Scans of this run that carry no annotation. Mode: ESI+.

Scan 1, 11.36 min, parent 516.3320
  119.0877 | 46
  131.0873 | 46
  132.0457 | 78
  134.0596 | 300
  144.0576 | 51
  160.0400 | 661
  161.0411 | 51
  178.0502 | 999
  179.0545 | 80
  180.0627 | 50
  196.0629 | 189
  238.0724 | 476
  239.0772 | 117
  374.2675 | 61
  456.3145 | 45

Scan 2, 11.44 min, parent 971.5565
  187.1590 | 43
  267.1191 | 48
  275.1700 | 45
  299.2667 | 40
  335.2566 | 999
  336.2020 | 67
  336.2528 | 175
  337.2661 | 92
  381.1847 | 58
  388.2311 | 52
  419.1483 | 45
  474.9778 | 46
  612.3070 | 44
  659.2808 | 202
  662.3752 | 46
  696.4963 | 42
  933.5486 | 42
  969.6769 | 44

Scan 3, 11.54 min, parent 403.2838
  109.0672 | 121
  113.0617 | 91
  115.9628 | 49
  121.0659 | 52
  125.0211 | 92
  133.9745 | 42
  137.0600 | 999
  138.0638 | 120
  151.0771 | 65
  163.0770 | 104
  177.0919 | 334
  178.0970 | 66
  191.1081 | 213
  403.2822 | 806

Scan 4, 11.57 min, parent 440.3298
  137.0611 | 21
  158.0346 | 254
  159.0388 | 44
  160.0504 | 16
  165.0891 | 10
  199.0758 | 27
  200.0832 | 12
  305.2822 | 129
  306.2878 | 26
  440.3275 | 999

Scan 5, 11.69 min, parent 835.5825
  136.0405 | 72
  154.0499 | 134
  247.2449 | 50
  400.2847 | 56
  418.2949 | 999
  419.2971 | 260
  420.2980 | 40

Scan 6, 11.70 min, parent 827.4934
  145.1045 | 68
  331.1935 | 58
  357.2771 | 112
  363.2954 | 53
  367.1328 | 62
  379.2774 | 52
  381.3170 | 273
  382.3130 | 66
  399.3202 | 129
  407.3214 | 53
  440.2746 | 55
  469.3654 | 69
  470.3248 | 77
  485.3555 | 62
  519.2928 | 201
  520.3029 | 69
  549.2798 | 69
  827.4951 | 999

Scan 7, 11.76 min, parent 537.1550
  167.0570 | 155
  207.0370 | 129
  223.0640 | 599
  225.0443 | 646
  226.0465 | 127
  266.9997 | 286
  281.0518 | 127
  285.0095 | 862
  286.0138 | 305
  287.0081 | 140
  299.0607 | 708
  300.0637 | 189
  301.0645 | 110
  303.0178 | 111
  355.0695 | 999
  356.0685 | 196
  357.0699 | 127
  535.2698 | 427

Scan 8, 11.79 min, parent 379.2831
  95.0883 | 65
  109.0663 | 61
  109.1032 | 57
  123.0813 | 97
  153.1330 | 58
  159.9977 | 58
  162.9992 | 73
  164.1187 | 62
  179.1437 | 188
  183.0223 | 58
  243.1267 | 59
  244.9221 | 80
  279.2408 | 57
  279.2638 | 63
  297.2747 | 67
  377.2040 | 69
  377.3114 | 65
  379.2828 | 999

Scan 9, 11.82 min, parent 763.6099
  184.0741 | 89
  250.1749 | 45
  355.2652 | 78
  357.2775 | 82
  379.2827 | 999
  380.2847 | 230
  407.3134 | 331
  408.3099 | 78

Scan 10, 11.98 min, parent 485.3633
  109.1078 | 40
  123.0417 | 57
  161.1378 | 43
  194.9231 | 40
  197.0789 | 44
  227.1041 | 47
  263.2010 | 35
  268.8930 | 35
  303.0828 | 36
  339.2238 | 64
  365.3107 | 35
  406.2105 | 35
  419.8473 | 35
  467.3359 | 44
  468.3605 | 45
  482.3693 | 91
  483.3506 | 299
  485.3626 | 999

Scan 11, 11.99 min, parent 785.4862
  184.0736 | 958
  185.0757 | 98
  278.2470 | 44
  401.3033 | 227
  403.2169 | 44
  403.2762 | 53
  405.2998 | 999
  406.3049 | 319
  407.3209 | 52
  447.3055 | 74
  485.3553 | 57
  491.2547 | 159
  492.2482 | 48
  493.2734 | 46
  535.2917 | 93
  783.4779 | 74
  783.5190 | 73
  785.4790 | 767

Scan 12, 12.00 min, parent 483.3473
  81.0718 | 27
  181.0811 | 30
  187.0748 | 40
  193.0235 | 26
  207.1740 | 28
  211.8659 | 36
  219.0377 | 26
  230.8896 | 33
  240.9014 | 26
  249.0829 | 28
  259.2024 | 28
  277.9863 | 27
  281.1222 | 25
  289.9501 | 36
  317.2376 | 27
  383.1390 | 26
  481.3588 | 191
  483.3452 | 999

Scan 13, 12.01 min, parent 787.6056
  184.0743 | 351
  405.2968 | 999
  406.2986 | 246
  407.3082 | 65
  491.2594 | 52
  785.4790 | 239

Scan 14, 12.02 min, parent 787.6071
  184.0745 | 646
  405.2957 | 999
  406.3003 | 250
  407.3195 | 40
  785.4799 | 214

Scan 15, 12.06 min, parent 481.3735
  123.0437 | 44
  163.1470 | 20
  189.0109 | 35
  204.0089 | 21
  227.1029 | 22
  231.1774 | 23
  237.1118 | 20
  250.1233 | 23
  283.2634 | 22
  290.9775 | 21
  296.9408 | 40
  308.9020 | 20
  310.9538 | 21
  325.1554 | 24
  339.2295 | 22
  349.1862 | 25
  376.2121 | 23
  481.3678 | 999

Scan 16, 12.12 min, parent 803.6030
  361.2723 | 56
  405.2974 | 945
  406.3018 | 190
  421.2922 | 999
  422.2951 | 293

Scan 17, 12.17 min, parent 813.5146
  80.9392 | 16
  175.1191 | 16
  184.0723 | 245
  335.2640 | 18
  337.2671 | 17
  353.1732 | 16
  405.2986 | 27
  416.2782 | 17
  419.2733 | 51
  433.3272 | 21
  439.2940 | 24
  519.2927 | 96
  520.2963 | 31
  535.2822 | 135
  536.2413 | 18
  536.2911 | 32
  811.4921 | 19
  813.5099 | 999

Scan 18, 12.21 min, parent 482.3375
  109.0998 | 55
  133.0944 | 53
  138.0937 | 53
  139.9746 | 59
  141.0069 | 49
  180.1053 | 50
  186.0673 | 159
  187.0753 | 114
  189.1560 | 47
  195.0396 | 77
  227.1030 | 196
  255.2258 | 51
  319.2625 | 680
  320.2630 | 111
  322.9203 | 49
  385.8148 | 53
  431.0244 | 49
  482.3348 | 999

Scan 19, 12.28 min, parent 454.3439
  152.0768 | 37
  172.0502 | 199
  173.0531 | 41
  175.1161 | 30
  177.0922 | 29
  200.1956 | 29
  209.0845 | 28
  213.0851 | 99
  218.2258 | 34
  224.0944 | 30
  231.2079 | 33
  259.0464 | 32
  302.8211 | 31
  305.2816 | 196
  306.2977 | 40
  439.3176 | 40
  449.2727 | 30
  454.3421 | 999

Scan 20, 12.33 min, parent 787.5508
  175.0786 | 19
  184.0743 | 323
  185.0741 | 35
  214.0466 | 19
  254.1464 | 21
  335.2632 | 24
  357.2829 | 50
  358.2895 | 34
  395.2544 | 73
  396.2630 | 25
  397.2698 | 30
  415.2792 | 34
  502.3378 | 22
  524.5129 | 59
  525.5111 | 42
  771.5449 | 27
  785.5233 | 20
  787.5477 | 999

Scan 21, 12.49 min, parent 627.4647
  145.1033 | 147
  182.0487 | 212
  219.1753 | 203
  250.1149 | 123
  275.2006 | 152
  335.2533 | 102
  477.9872 | 99
  537.2655 | 87
  542.0099 | 281
  546.2511 | 330
  547.2668 | 98
  574.2400 | 96
  606.2751 | 153
  607.2878 | 95
  623.0335 | 95
  624.0306 | 999
  624.2901 | 117
  625.0358 | 357

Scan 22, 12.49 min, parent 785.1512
  184.0731 | 999
  185.0779 | 85
  219.1732 | 181
  275.2041 | 111
  312.2874 | 53
  335.2592 | 127
  349.2372 | 42
  354.2040 | 43
  524.4514 | 46
  524.5048 | 296
  525.5060 | 73
  609.4548 | 47
  785.1481 | 135

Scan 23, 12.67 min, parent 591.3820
  104.1076 | 74
  119.0878 | 46
  124.0077 | 63
  142.9400 | 106
  184.0740 | 84
  194.0537 | 55
  204.0448 | 296
  206.0638 | 999
  207.0708 | 140
  218.0650 | 60
  234.0558 | 56
  307.0745 | 229
  308.0836 | 55
  470.3461 | 602
  471.3481 | 158
  472.3430 | 122
  498.3326 | 75
  573.3720 | 83

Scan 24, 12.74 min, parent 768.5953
  111.1171 | 59
  135.1141 | 68
  149.1343 | 57
  184.0752 | 144
  195.1428 | 65
  215.1791 | 118
  221.1509 | 59
  235.1728 | 64
  261.1849 | 68
  309.2372 | 54
  311.2777 | 99
  313.2783 | 116
  339.2683 | 115
  355.2673 | 79
  357.2764 | 999
  358.2835 | 295
  464.1804 | 57
  507.4117 | 76

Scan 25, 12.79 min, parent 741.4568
  111.0447 | 30
  123.0366 | 25
  164.9199 | 25
  209.0812 | 30
  213.1063 | 25
  278.0059 | 27
  307.1972 | 28
  307.2296 | 37
  308.2074 | 30
  339.1309 | 41
  470.2795 | 31
  491.2045 | 49
  491.2627 | 268
  492.2634 | 177
  493.2625 | 34
  629.4567 | 36
  630.4421 | 29
  741.4525 | 999

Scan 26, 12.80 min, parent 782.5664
  177.1249 | 87
  184.0741 | 875
  209.0672 | 88
  211.1441 | 123
  229.1919 | 81
  274.1115 | 109
  284.8117 | 77
  289.1920 | 102
  321.2608 | 93
  328.1612 | 75
  339.2639 | 189
  354.1829 | 114
  370.3089 | 204
  464.2811 | 999
  465.2800 | 282
  466.2888 | 157
  482.2999 | 83
  524.4981 | 160

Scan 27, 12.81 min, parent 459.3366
  111.0830 | 66
  144.0803 | 88
  145.0178 | 67
  145.0836 | 66
  153.0581 | 57
  175.1504 | 57
  189.1648 | 70
  223.0875 | 63
  224.0941 | 999
  225.1018 | 100
  226.0985 | 64
  237.1010 | 74
  257.2431 | 58
  259.2512 | 58
  363.2271 | 56
  397.7834 | 60
  431.3405 | 68
  459.3358 | 363

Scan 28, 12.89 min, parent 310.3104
  108.0819 | 71
  116.9721 | 107
  133.0616 | 55
  135.0811 | 92
  137.0598 | 54
  168.8644 | 54
  173.0343 | 62
  187.1294 | 60
  201.8592 | 62
  237.8657 | 54
  310.3125 | 999

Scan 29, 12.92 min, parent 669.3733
  109.1033 | 40
  286.0278 | 142
  306.2800 | 999
  307.2842 | 247
  318.0568 | 167
  320.0564 | 40
  346.0844 | 77
  364.0929 | 86
  366.0989 | 44
  622.0235 | 41

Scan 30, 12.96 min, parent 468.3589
  123.0775 | 50
  145.1111 | 43
  170.0498 | 43
  183.0461 | 41
  186.0657 | 133
  187.0726 | 52
  187.1187 | 40
  188.0735 | 45
  192.1620 | 58
  227.1897 | 50
  255.0620 | 40
  293.1713 | 42
  296.1259 | 52
  305.2910 | 130
  316.9461 | 49
  402.7818 | 44
  465.3181 | 42
  468.3570 | 999

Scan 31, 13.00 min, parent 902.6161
  321.2579 | 79
  339.2693 | 162
  340.2656 | 43
  357.2795 | 84
  492.3109 | 999
  493.3141 | 285
  494.3186 | 70

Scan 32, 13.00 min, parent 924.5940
  209.1085 | 22
  258.2162 | 22
  279.2361 | 24
  305.1449 | 22
  372.2513 | 22
  374.3446 | 23
  420.0794 | 27
  468.3623 | 29
  483.3286 | 25
  532.2715 | 31
  532.3081 | 83
  594.3809 | 23
  890.6252 | 24
  922.0071 | 170
  923.0198 | 53
  924.5934 | 999

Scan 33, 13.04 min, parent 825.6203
  184.0751 | 63
  203.1801 | 52
  287.2032 | 44
  357.2760 | 149
  358.2819 | 64
  379.2979 | 42
  397.3095 | 999
  398.3106 | 363
  399.3172 | 105
  423.3079 | 62
  754.5768 | 66

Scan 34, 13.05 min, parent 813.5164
  184.0733 | 999
  185.0771 | 47
  519.2977 | 87
  535.2839 | 112
  813.5152 | 547

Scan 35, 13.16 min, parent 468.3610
  109.0673 | 22
  160.0772 | 190
  172.9887 | 21
  175.0030 | 20
  177.0925 | 22
  178.9973 | 20
  186.0299 | 21
  186.0657 | 246
  187.0356 | 43
  187.0711 | 59
  191.1063 | 19
  200.0070 | 20
  215.1013 | 19
  283.1072 | 20
  305.2807 | 160
  306.2837 | 21
  413.8197 | 21
  468.3572 | 999

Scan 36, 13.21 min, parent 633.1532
  223.0658 | 64
  224.0632 | 46
  225.0433 | 74
  226.0421 | 31
  227.0418 | 37
  285.0089 | 44
  286.0071 | 29
  287.0070 | 40
  299.0608 | 40
  300.0628 | 60
  301.0596 | 59
  355.0677 | 48
  356.0749 | 48
  357.0708 | 116
  358.0666 | 55
  359.0335 | 33
  361.0312 | 37
  633.1489 | 999

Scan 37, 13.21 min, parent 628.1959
  223.0646 | 613
  224.0660 | 127
  225.0443 | 431
  226.0446 | 80
  267.0014 | 79
  281.0521 | 115
  285.0108 | 561
  286.0098 | 150
  299.0622 | 589
  300.0645 | 170
  303.0225 | 76
  355.0700 | 999
  356.0701 | 368
  357.0712 | 169
  359.0269 | 347
  360.0306 | 89
  371.1004 | 178
  372.1035 | 85

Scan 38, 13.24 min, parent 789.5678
  184.0734 | 77
  219.1737 | 6
  357.2791 | 21
  358.2852 | 15
  359.2873 | 12
  397.2722 | 50
  398.2811 | 8
  415.2827 | 49
  416.2853 | 16
  433.2828 | 5
  787.6209 | 6
  789.5627 | 999

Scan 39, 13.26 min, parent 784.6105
  184.0732 | 945
  185.0758 | 57
  215.1818 | 42
  229.1898 | 52
  339.2688 | 69
  357.2786 | 999
  358.2821 | 296
  359.2836 | 54
  713.5454 | 48

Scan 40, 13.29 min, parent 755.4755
  142.9359 | 43
  184.0748 | 999
  185.0775 | 47
  299.2024 | 45
  306.2881 | 45
  325.1389 | 46
  367.3356 | 44
  491.2053 | 44
  491.2716 | 45
  505.2746 | 61
  611.4330 | 44
  615.1701 | 45
  629.3977 | 42
  629.4478 | 48
  752.5439 | 95
  753.4446 | 46
  753.5480 | 80
  755.4676 | 353

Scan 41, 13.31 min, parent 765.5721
  135.1172 | 45
  184.0713 | 101
  321.2570 | 42
  337.2518 | 67
  338.2560 | 44
  339.2672 | 104
  355.2665 | 275
  356.2637 | 64
  357.2787 | 999
  358.2840 | 292
  373.2743 | 92

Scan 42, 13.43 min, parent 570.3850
  123.1182 | 54
  164.9201 | 50
  182.0493 | 999
  194.0480 | 171
  195.0517 | 50
  196.0676 | 259
  197.0782 | 69
  250.1122 | 370
  283.2737 | 49
  284.3029 | 72
  290.9268 | 47
  311.3088 | 60
  502.3254 | 156
  503.3234 | 89
  514.3218 | 212
  515.3224 | 100
  568.5782 | 64
  570.3796 | 180

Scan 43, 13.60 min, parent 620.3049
  289.9441 | 70
  331.9549 | 87
  351.9622 | 96
  353.9557 | 47
  393.9713 | 205
  413.9772 | 157
  415.9731 | 143
  455.9885 | 197
  457.9841 | 57
  461.2325 | 47
  475.9952 | 229
  477.9901 | 348
  540.0071 | 999
  541.0081 | 75
  558.0176 | 348
  561.2873 | 541
  562.2892 | 191
  593.2798 | 75

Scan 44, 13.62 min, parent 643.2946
  123.0402 | 63
  149.1326 | 131
  157.1316 | 62
  161.9782 | 52
  165.1244 | 63
  170.0949 | 63
  179.1452 | 79
  190.9028 | 67
  193.1320 | 53
  201.0447 | 52
  226.2548 | 51
  255.2057 | 60
  282.2814 | 59
  326.2632 | 56
  502.5858 | 59
  504.2795 | 59
  541.4522 | 54
  643.2887 | 999

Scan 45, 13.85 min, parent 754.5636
  169.0317 | 81
  184.0737 | 999
  185.0804 | 87
  194.9986 | 63
  203.1454 | 87
  243.2096 | 79
  261.2183 | 63
  277.1797 | 63
  292.9981 | 61
  311.2579 | 136
  313.2703 | 61
  335.1479 | 70
  335.2579 | 69
  454.2875 | 71
  462.3008 | 54
  626.4429 | 80
  736.5563 | 58
  754.5577 | 765

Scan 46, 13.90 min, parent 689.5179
  191.0845 | 42
  229.2012 | 37
  239.2383 | 39
  274.2540 | 39
  349.2354 | 42
  351.1958 | 38
  355.2787 | 37
  409.1955 | 43
  518.4337 | 44
  552.5231 | 64
  574.4884 | 52
  575.4588 | 43
  575.4976 | 101
  576.5186 | 78
  631.5156 | 37
  646.3807 | 52
  687.4565 | 37
  689.5157 | 999

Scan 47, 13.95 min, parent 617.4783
  123.0397 | 116
  255.0819 | 113
  269.9361 | 117
  287.9512 | 197
  331.9536 | 276
  333.9523 | 136
  335.2146 | 321
  339.2465 | 337
  393.9760 | 191
  413.9695 | 177
  415.9296 | 133
  455.9849 | 229
  475.9958 | 267
  477.9886 | 365
  540.0068 | 999
  558.0269 | 405
  561.2865 | 142
  615.4570 | 118

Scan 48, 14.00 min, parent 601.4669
  109.0997 | 29
  158.1130 | 28
  167.1083 | 28
  189.0876 | 40
  211.0700 | 28
  227.0107 | 28
  234.1573 | 39
  239.2254 | 32
  267.1328 | 27
  290.8796 | 28
  315.2689 | 29
  318.2048 | 34
  558.0281 | 30
  598.4576 | 40
  599.3569 | 40
  599.4639 | 47
  601.4672 | 999

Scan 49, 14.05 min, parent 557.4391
  99.0476 | 32
  130.0549 | 31
  133.1039 | 32
  134.0954 | 37
  159.1161 | 50
  164.1567 | 32
  165.0866 | 38
  166.0962 | 32
  177.1264 | 35
  211.9563 | 38
  249.2517 | 33
  257.0926 | 39
  307.2935 | 34
  361.9940 | 34
  370.3348 | 35
  451.4106 | 34
  555.3145 | 39
  557.4396 | 999

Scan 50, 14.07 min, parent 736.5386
  130.0696 | 29
  134.9826 | 46
  161.1284 | 32
  184.0723 | 244
  189.0962 | 29
  211.1390 | 35
  264.2622 | 30
  282.2796 | 53
  290.0003 | 28
  482.3110 | 41
  554.5217 | 73
  594.4599 | 30
  599.4706 | 31
  622.4886 | 39
  627.4260 | 29
  733.4985 | 40
  734.4608 | 47
  736.5355 | 999

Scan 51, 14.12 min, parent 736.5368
  184.0731 | 9
  265.2496 | 7
  282.2815 | 7
  482.3118 | 11
  554.5090 | 9
  736.5327 | 999

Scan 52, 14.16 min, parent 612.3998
  147.1178 | 61
  182.0488 | 999
  183.0498 | 105
  184.0430 | 52
  189.1599 | 55
  194.0489 | 215
  196.0643 | 304
  233.2238 | 62
  250.1117 | 241
  335.2603 | 68
  523.4503 | 46
  541.4562 | 85
  544.3290 | 285
  545.3368 | 111
  546.3301 | 86
  556.3319 | 260
  557.3351 | 127
  612.3964 | 384

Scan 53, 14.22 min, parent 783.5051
  184.0736 | 999
  210.2232 | 79
  286.0663 | 42
  505.2799 | 80
  519.2936 | 109
  783.4984 | 463

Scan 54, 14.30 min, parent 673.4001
  109.1004 | 44
  111.1187 | 42
  184.0754 | 53
  200.1665 | 51
  288.0479 | 62
  308.2242 | 57
  308.2950 | 999
  309.2395 | 43
  309.2988 | 230
  316.0717 | 84
  318.0683 | 50
  334.0791 | 129
  494.4924 | 47
  641.3687 | 161
  642.3840 | 40
  671.4913 | 65

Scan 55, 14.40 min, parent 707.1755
  107.0865 | 51
  184.0729 | 153
  223.0576 | 61
  224.0611 | 49
  225.0550 | 73
  287.0059 | 56
  299.0644 | 64
  301.0576 | 75
  310.3087 | 52
  331.2478 | 54
  355.0678 | 78
  356.0683 | 104
  357.0632 | 72
  360.0301 | 61
  595.4671 | 104
  597.4882 | 159
  599.5024 | 54
  707.1706 | 999

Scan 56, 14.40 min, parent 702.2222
  167.0563 | 87
  184.0747 | 883
  223.0639 | 382
  225.0443 | 210
  281.0549 | 151
  285.0102 | 404
  297.0815 | 128
  299.0615 | 486
  300.0628 | 149
  355.0705 | 999
  356.0716 | 204
  357.0636 | 135
  359.0293 | 428
  360.0377 | 117
  371.1045 | 149
  372.1004 | 82
  429.0865 | 224
  573.4951 | 90

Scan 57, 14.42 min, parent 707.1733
  184.0716 | 35
  223.0654 | 59
  225.0443 | 40
  285.0098 | 38
  286.0105 | 37
  287.0060 | 34
  299.0642 | 71
  300.0637 | 36
  301.0587 | 49
  355.0680 | 77
  356.0706 | 70
  357.0706 | 94
  358.0731 | 55
  359.0298 | 41
  360.0294 | 31
  361.0285 | 44
  431.0913 | 25
  707.1681 | 999

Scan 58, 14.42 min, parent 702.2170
  167.0553 | 92
  184.0737 | 179
  223.0647 | 470
  225.0470 | 224
  281.0528 | 105
  285.0101 | 345
  286.0081 | 97
  297.0840 | 128
  299.0616 | 490
  300.0608 | 127
  341.0152 | 93
  355.0711 | 999
  356.0723 | 331
  357.0695 | 181
  359.0279 | 422
  360.0297 | 184
  371.1021 | 215
  429.0847 | 158

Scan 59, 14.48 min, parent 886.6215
  305.9777 | 51
  316.1567 | 44
  323.2656 | 56
  341.2818 | 97
  357.2773 | 114
  358.2882 | 41
  494.2202 | 41
  494.3240 | 999
  495.3238 | 311
  496.3356 | 67
  771.5087 | 66
  772.5046 | 45
  851.6110 | 52
  884.6059 | 315

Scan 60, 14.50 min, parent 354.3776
  131.9494 | 54
  133.9741 | 50
  186.1860 | 59
  253.1449 | 52
  272.7849 | 71
  275.2045 | 55
  284.2960 | 991
  285.3012 | 86
  286.3175 | 54
  303.0723 | 51
  354.3748 | 999

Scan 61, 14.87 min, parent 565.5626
  160.9135 | 64
  195.0923 | 59
  197.0768 | 57
  209.0795 | 67
  251.1214 | 65
  266.2803 | 65
  267.1664 | 62
  279.1285 | 75
  281.2957 | 372
  282.2784 | 884
  283.2757 | 230
  294.1143 | 60
  299.3079 | 197
  309.3280 | 193
  310.3114 | 999
  311.3156 | 226
  312.3210 | 76
  327.3368 | 109

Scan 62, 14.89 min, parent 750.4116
  709.3784 | 999
  710.3833 | 485
  711.3824 | 475
  712.3785 | 127
  713.3928 | 44

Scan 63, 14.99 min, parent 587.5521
  107.0873 | 76
  109.0961 | 44
  113.1039 | 48
  145.1003 | 61
  293.2476 | 44
  321.1204 | 41
  329.9599 | 47
  351.9536 | 46
  393.9722 | 56
  413.9838 | 76
  414.9281 | 43
  455.9848 | 61
  475.9963 | 97
  558.0208 | 322
  559.0254 | 43
  585.4937 | 40
  586.0502 | 62
  587.5445 | 999

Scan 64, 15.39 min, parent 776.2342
  167.0556 | 140
  223.0648 | 335
  224.0641 | 118
  225.0426 | 165
  281.0523 | 144
  285.0107 | 371
  297.0888 | 124
  299.0610 | 425
  300.0673 | 139
  355.0699 | 999
  356.0690 | 357
  357.0684 | 205
  359.0276 | 491
  361.0271 | 122
  371.0998 | 296
  373.0809 | 119
  415.0416 | 125
  429.0913 | 149

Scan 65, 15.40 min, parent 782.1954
  184.0735 | 999
  185.0766 | 55
  299.0614 | 43
  301.0646 | 42
  356.0687 | 52
  357.0678 | 54
  782.1888 | 307

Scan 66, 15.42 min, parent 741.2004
  149.0451 | 167
  167.0556 | 368
  221.0860 | 69
  225.0433 | 256
  239.0952 | 375
  240.0965 | 79
  281.0512 | 223
  285.0104 | 111
  299.0620 | 999
  300.0628 | 272
  301.0587 | 118
  341.0185 | 130
  344.9772 | 174
  355.0694 | 156
  359.0296 | 519
  360.0291 | 202
  415.0359 | 244
  429.0888 | 63

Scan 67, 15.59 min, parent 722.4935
  439.2011 | 255
  440.2075 | 78
  495.1937 | 48
  495.2668 | 999
  496.2688 | 328
  551.3273 | 899
  552.3296 | 271
  553.3355 | 65
  607.3887 | 552
  608.3886 | 296
  663.4511 | 291
  664.4418 | 99
  664.4738 | 110
  685.4361 | 278

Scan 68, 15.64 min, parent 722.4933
  383.1421 | 43
  439.2030 | 228
  440.2071 | 54
  495.2664 | 999
  496.2720 | 344
  497.2791 | 51
  551.3297 | 940
  552.3321 | 394
  553.3469 | 47
  607.3904 | 687
  608.3941 | 282
  609.3932 | 67
  663.4522 | 341
  664.4551 | 163
  685.4350 | 286

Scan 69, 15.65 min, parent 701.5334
  148.1186 | 42
  183.0423 | 41
  184.0749 | 55
  323.2564 | 112
  401.2222 | 79
  401.2680 | 999
  402.2722 | 247
  403.2792 | 44
  573.4842 | 57
  599.4911 | 50
  701.5347 | 834

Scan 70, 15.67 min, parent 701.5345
  323.2549 | 43
  401.2681 | 999
  402.2718 | 301
  403.2714 | 66
  701.5347 | 682

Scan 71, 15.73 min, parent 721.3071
  148.9895 | 50
  439.2053 | 219
  495.2669 | 999
  496.2704 | 238
  551.3273 | 897
  552.3323 | 222
  553.3849 | 576
  554.3902 | 220
  555.3979 | 58
  607.3848 | 580
  608.3911 | 145
  609.4106 | 72
  663.4539 | 309
  664.4548 | 160

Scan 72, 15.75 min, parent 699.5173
  113.0603 | 56
  125.0193 | 85
  156.0685 | 42
  161.1227 | 59
  321.2397 | 530
  322.2416 | 125
  323.2544 | 38
  401.2651 | 935
  402.2686 | 267
  573.4879 | 82
  574.4922 | 50
  585.4432 | 42
  597.4846 | 70
  697.5024 | 92
  699.5167 | 999

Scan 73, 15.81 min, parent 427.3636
  135.0813 | 66
  137.0604 | 77
  137.0958 | 134
  149.0955 | 196
  163.1136 | 73
  164.0825 | 85
  165.0913 | 999
  166.0957 | 154
  173.1356 | 72
  177.0923 | 238
  177.1284 | 60
  187.1133 | 63
  191.1102 | 172
  193.0875 | 62
  203.1104 | 75
  205.1219 | 331
  275.2011 | 60
  373.3091 | 78

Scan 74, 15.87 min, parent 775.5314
  117.0898 | 54
  149.1201 | 50
  169.0533 | 64
  184.0792 | 64
  311.2492 | 59
  312.2553 | 53
  337.1331 | 60
  355.0842 | 58
  401.2674 | 241
  402.2714 | 65
  412.1576 | 64
  427.2333 | 56
  473.3158 | 62
  495.2964 | 77
  496.3024 | 53
  521.3075 | 63
  691.5436 | 50
  775.5325 | 999

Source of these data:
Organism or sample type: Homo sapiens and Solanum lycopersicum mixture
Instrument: maXis
Preparation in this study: Extraction in 70/30 MeOH/water, Oasis HLB SPE, resuspension with amitriptyline internal standard. UHPLC on Kinetex C18 or C18 polar columns, Maxis II qTOF, positive mode, triplicate injections.
Sample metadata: serum percent: 20; material: mixture of human serum (NIST SRM 1950), human fecal extracts and tomato seedling extract; extract: 70/30 methanol/water, SPE Oasis HLB
Project: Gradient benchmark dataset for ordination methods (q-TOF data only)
